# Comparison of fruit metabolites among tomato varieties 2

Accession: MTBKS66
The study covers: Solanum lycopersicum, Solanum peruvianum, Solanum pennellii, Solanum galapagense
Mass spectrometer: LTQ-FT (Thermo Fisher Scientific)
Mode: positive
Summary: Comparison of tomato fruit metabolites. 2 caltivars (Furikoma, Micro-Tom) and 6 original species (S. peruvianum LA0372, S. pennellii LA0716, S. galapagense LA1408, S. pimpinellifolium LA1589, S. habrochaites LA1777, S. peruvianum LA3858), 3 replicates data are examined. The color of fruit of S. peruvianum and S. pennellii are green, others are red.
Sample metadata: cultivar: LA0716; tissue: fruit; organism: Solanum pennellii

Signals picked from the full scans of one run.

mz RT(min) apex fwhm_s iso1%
380.036 46.36 8.1e4 12 -
397.298 46.36 4.5e4 14 -
949.651 46.36 3.8e4 14 -
1019.643 46.36 2.1e4 12 -
379.036 46.36 1.7e4 38 -
457.274 46.40 6.4e4 8 47
1083.588 46.40 6.0e4 14 -
1214.838 46.40 4.8e4 12 58
980.608 46.40 3.2e4 14 -
513.252 46.40 2.4e4 16 -
975.573 46.40 2.3e4 12 -
223.405 46.40 2.0e4 26 -
377.038 46.40 1.3e4 35 -
489.310 46.43 9.9e4 10 -
414.324 46.43 9.8e4 10 22
387.245 46.43 1.7e4 26 -
982.581 46.43 1.5e4 10 -
757.567 46.47 8.9e4 60 -
1001.554 46.47 8.4e4 8 45
377.043 46.47 7.6e4 16 -
985.585 46.47 4.9e4 14 62
546.403 46.47 4.5e4 10 -
419.279 46.47 3.0e4 10 -
1139.668 46.47 2.8e4 8 -
717.533 46.50 1.1e5 14 -
963.603 46.50 6.5e4 16 48
1124.698 46.50 3.7e4 14 -
810.926 46.50 3.4e4 18 -
506.335 46.53 1.1e5 10 -
485.315 46.53 2.9e4 10 -
1118.741 46.53 2.2e4 10 -
703.723 46.56 2.3e4 10 -
1097.599 46.59 1.7e5 22 -
723.486 46.59 6.2e4 12 42
752.940 46.59 5.6e4 18 65
994.755 46.59 1.7e4 12 -
1098.546 46.59 1.3e4 30 -
994.573 46.63 5.5e4 20 40
387.234 46.63 4.8e4 16 -
527.266 46.63 3.8e4 16 -
